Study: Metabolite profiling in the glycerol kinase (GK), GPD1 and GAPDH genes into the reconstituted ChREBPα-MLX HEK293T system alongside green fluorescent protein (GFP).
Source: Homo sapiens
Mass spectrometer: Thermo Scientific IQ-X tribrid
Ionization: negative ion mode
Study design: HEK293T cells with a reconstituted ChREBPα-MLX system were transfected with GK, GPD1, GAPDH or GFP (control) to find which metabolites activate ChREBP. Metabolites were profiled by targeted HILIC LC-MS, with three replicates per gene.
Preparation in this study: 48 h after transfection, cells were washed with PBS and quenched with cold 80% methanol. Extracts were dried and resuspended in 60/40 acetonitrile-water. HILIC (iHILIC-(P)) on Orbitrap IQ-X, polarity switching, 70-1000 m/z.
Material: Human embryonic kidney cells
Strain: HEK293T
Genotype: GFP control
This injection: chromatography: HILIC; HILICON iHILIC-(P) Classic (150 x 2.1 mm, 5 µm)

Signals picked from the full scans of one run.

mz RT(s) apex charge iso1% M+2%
128.035 390 5.2e6 - - -
96.970 390 4.5e6 1 1 40
165.040 390 2.6e6 1 5 1
378.097 390 1.8e6 1 13 -
149.045 390 6.9e5 - - -
168.078 390 6.1e5 - - -
140.072 390 5.0e5 1 8 -
299.038 390 4.9e5 1 7 9
196.074 390 4.5e5 1 6 31
252.055 390 2.8e5 - - -
190.072 390 2.7e5 1 8 -
217.048 392 6.1e6 1 6 33
180.066 392 3.9e6 - - -
146.082 392 5.7e5 1 7 -
305.045 392 4.8e5 1 11 5
134.895 392 3.7e5 - - -
371.136 393 1.6e6 1 14 3
94.981 393 7.5e5 - - -
370.140 393 4.1e5 - - -
89.024 395 1.3e7 1 3 1
114.056 395 3.2e6 1 4 -
101.024 395 6.2e5 1 3 -
116.072 395 3.9e5 - - -
130.087 395 3.0e5 - - -
76.970 395 2.9e5 - - -
195.051 396 1.5e7 1 7 1
181.071 396 7.5e6 1 6 1
177.040 396 2.4e5 - - -
385.116 398 2.0e6 1 13 3
176.056 398 1.0e6 1 5 -
160.061 398 5.3e5 1 6 -
384.119 398 5.3e5 - - -
158.046 398 3.5e5 1 5 -
399.095 398 3.1e5 1 14 -
165.019 399 2.1e6 1 8 -
280.104 399 1.1e6 1 11 2
308.099 401 2.7e6 1 12 2
121.029 401 6.8e5 1 6 -
347.103 401 5.5e5 1 12 3
205.071 401 3.1e5 - - -
87.009 401 2.7e5 1 3 -
355.105 401 2.2e5 1 11 -
94.981 402 1.3e6 - - -
102.056 402 4.7e5 1 4 -
235.021 402 3.0e5 1 6 7
140.072 402 2.7e5 1 7 -
320.092 402 2.5e5 1 12 -
373.209 404 8.4e5 1 17 2
234.044 405 3.8e5 1 7 -
200.056 405 2.8e5 1 8 -
282.065 408 5.6e5 1 9 4
293.081 408 3.5e5 1 11 4
231.098 408 2.6e5 1 9 -
195.051 410 3.4e6 1 6 1
215.033 410 1.3e6 1 6 33
383.100 411 5.4e5 1 13 -
124.007 416 3.0e7 1 0 5
249.022 416 2.6e6 1 3 8
499.051 416 1.3e6 1 11 17
79.957 416 1.0e6 - - -
125.011 416 6.7e5 - - -
624.065 416 5.6e5 1 16 23
749.080 416 4.8e5 1 20 30
874.094 416 2.9e5 1 22 35
94.981 417 6.4e5 - - -
74.025 419 1.5e6 1 2 -
118.051 420 1.6e7 1 0 1
119.054 420 7.3e5 1 12 -
195.051 422 4.2e6 1 7 -
74.025 422 1.2e6 1 2 1
298.114 422 8.6e5 1 11 3
383.100 422 6.2e5 1 13 3
173.045 423 4.4e5 1 6 -
231.098 425 8.3e5 1 10 1
215.033 429 2.4e6 1 6 34
270.065 431 1.0e6 1 8 5
367.105 431 8.1e5 1 13 3
150.023 431 3.9e5 1 5 4
307.114 432 1.7e6 1 12 7
187.072 432 5.0e5 1 9 -
113.024 432 3.9e5 1 5 -
179.056 432 2.8e5 1 6 -
168.043 434 7.9e5 1 4 -
236.077 434 7.6e5 1 9 1
253.050 434 5.5e5 1 7 4
89.024 435 4.4e6 - - -
130.051 435 1.2e6 1 5 -
191.056 435 6.3e5 1 7 -
286.060 438 1.2e7 1 9 4
166.018 438 1.7e6 1 4 3
116.035 438 8.6e5 1 4 -
147.030 438 3.3e5 1 4 -
249.055 438 2.6e5 1 7 -
88.040 440 2.8e7 1 4 -
154.062 440 6.3e6 1 6 1
94.981 440 2.1e6 - - -
76.970 440 5.4e5 - - -
218.067 441 4.7e6 1 8 1
664.117 441 1.6e6 1 24 6
101.024 441 3.8e5 1 5 -
